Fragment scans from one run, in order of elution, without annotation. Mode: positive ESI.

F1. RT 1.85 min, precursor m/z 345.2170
# m/z  Height
102.092  15.1
105.032  14.6
107.087  12.3
112.084  12.3
116.068  19.3
128.069  17.0
137.028  11.8
143.118  11.3
158.092  14.6
159.113  12.3
163.076  14.6
172.059  19.3
173.058  15.1
175.120  25.5
181.050  12.3
183.076  10.9
183.097  24.1
185.094  13.2
191.001  13.7
200.104  11.3
214.090  11.8
217.152  12.3
267.204  11.8
269.112  12.7
299.101  18.9
311.230  13.2
329.221  12.3
345.213  100.0

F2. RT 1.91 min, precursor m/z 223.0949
# m/z  Height
97.074  8.1
109.981  10.8
124.989  10.5
127.072  10.5
129.101  9.8
158.062  12.5
175.110  9.1
177.068  7.1
183.033  9.8
187.093  7.8
192.012  8.1
205.087  10.8
217.073  7.8
223.093  100.0

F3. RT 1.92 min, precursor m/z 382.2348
# m/z  Height
102.072  23.9
110.071  18.8
115.072  19.6
117.087  20.3
126.057  18.1
140.065  23.2
157.079  20.3
165.019  18.8
167.095  18.8
177.060  20.3
181.087  18.8
183.097  44.9
214.043  24.6
221.084  23.9
223.095  53.6
223.141  28.3
224.097  31.2
225.106  62.3
233.029  18.8
268.168  21.0
269.085  18.8
282.167  27.5
364.207  20.3
365.085  19.6
365.184  25.4
366.228  20.3
380.181  20.3
382.236  100.0

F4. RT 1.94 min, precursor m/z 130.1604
# m/z  Height
95.089  20.8
130.159  100.0

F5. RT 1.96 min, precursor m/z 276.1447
# m/z  Height
98.064  10.7
106.047  10.7
114.105  8.8
116.036  55.5
129.066  11.4
130.051  7.8
132.066  8.4
144.063  11.4
146.063  7.8
160.119  7.8
162.041  100.0
163.039  18.5
165.045  10.4
184.134  10.1
198.129  8.8
201.108  8.8
207.065  8.8
207.134  9.1
230.137  54.2
231.138  9.7
243.055  8.1
243.198  8.1
257.246  9.1
258.142  10.1
258.167  7.8
259.137  8.1
273.076  9.7
276.143  87.6

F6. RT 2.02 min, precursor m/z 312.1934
# m/z  Height
95.060  29.2
101.038  15.4
110.071  20.0
111.055  14.9
134.078  15.9
144.086  17.4
149.059  23.6
151.039  20.5
151.080  15.4
156.057  15.4
156.080  16.4
175.102  19.5
193.065  18.5
201.147  15.4
221.166  28.7
247.073  14.4
248.132  16.4
248.176  14.9
249.178  15.4
250.185  14.9
251.171  16.4
259.050  14.4
266.189  36.4
267.193  25.6
269.173  15.9
277.068  15.4
296.148  19.5
312.191  100.0

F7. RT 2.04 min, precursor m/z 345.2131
# m/z  Height
85.068  12.7
116.072  16.0
120.065  13.2
123.042  13.2
130.098  17.0
139.056  15.1
140.122  12.7
144.070  13.2
158.094  21.2
160.109  21.7
163.033  18.4
163.086  13.2
165.055  21.7
169.107  18.9
171.078  14.6
172.052  16.0
175.118  22.2
176.124  16.0
191.053  14.1
193.027  15.6
193.049  24.5
195.057  16.0
207.063  14.1
273.178  14.6
298.109  14.6
299.076  15.1
312.191  13.2
345.215  100.0

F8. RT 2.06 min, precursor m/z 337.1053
# m/z  Height
86.094  26.5
109.059  16.8
123.046  25.7
130.053  17.7
133.096  15.0
149.097  19.5
173.143  30.1
175.161  28.3
177.109  13.3
181.098  10.6
192.087  26.5
222.075  8.9
224.089  21.2
235.081  15.9
252.158  20.3
258.171  18.6
260.123  16.8
261.107  15.9
263.173  24.8
266.021  25.7
273.119  19.5
292.204  21.2
301.966  25.7
303.126  20.3
319.168  31.9
319.289  21.2
320.122  12.4
337.109  100.0

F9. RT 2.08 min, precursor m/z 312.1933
# m/z  Height
91.880  7.5
99.033  8.6
110.072  11.2
113.067  8.6
114.090  20.6
125.092  13.5
128.067  10.1
149.064  11.6
153.050  11.6
170.077  9.7
170.124  10.9
171.102  11.6
191.098  11.6
194.047  8.6
196.108  7.9
221.165  41.9
231.168  11.2
248.174  15.7
251.157  10.9
254.145  8.2
266.184  34.8
267.195  7.9
287.269  8.2
296.088  10.1
297.137  15.4
297.161  17.6
299.046  9.7
312.193  100.0

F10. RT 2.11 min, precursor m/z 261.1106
# m/z  Height
100.040  20.5
104.056  20.5
107.084  26.0
118.044  22.0
123.078  18.9
130.054  18.1
131.087  17.3
137.066  18.1
143.114  18.1
144.109  23.6
146.046  100.0
165.089  21.3
183.082  18.1
189.086  20.5
206.127  26.8
209.123  26.0
217.042  21.3
218.137  19.7
219.071  18.9
225.122  17.3
227.092  17.3
231.080  23.6
242.128  18.1
242.172  29.1
243.121  18.1
243.177  19.7
245.072  17.3
261.110  65.3

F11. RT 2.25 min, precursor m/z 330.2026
# m/z  Height
115.087  16.9
116.074  15.5
126.053  15.5
126.093  15.9
137.060  31.4
137.102  14.5
139.077  15.5
149.062  16.9
151.075  15.9
155.054  19.3
155.096  14.0
165.065  15.5
165.089  14.0
167.071  30.9
173.129  15.5
175.074  14.5
183.102  15.0
200.104  41.6
207.150  17.9
214.140  15.9
215.148  28.0
229.082  18.8
295.179  15.0
311.156  15.5
312.189  25.1
313.164  14.5
316.168  17.9
330.200  100.0

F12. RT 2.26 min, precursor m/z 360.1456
# m/z  Height
91.057  31.3
106.064  26.1
113.058  25.2
150.914  27.0
161.063  30.4
161.093  36.5
161.139  25.2
162.121  29.6
163.055  27.8
163.075  44.3
164.077  36.5
165.048  30.4
167.072  100.0
185.082  25.2
204.150  23.5
208.096  50.4
213.135  25.2
235.994  25.2
243.132  31.3
269.076  30.4
281.983  23.5
291.047  32.2
317.210  27.0
323.146  28.7
352.102  30.4
358.073  24.4
358.231  29.6
360.145  61.7

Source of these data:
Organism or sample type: Homo sapiens
Instrument: maXis
Sample: method: reverse phase C18, positive ESI, Maxis Impact II; time: Week 11; material: skin swab, upper back; clinical group: healthy
Data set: Lululemon clothes study
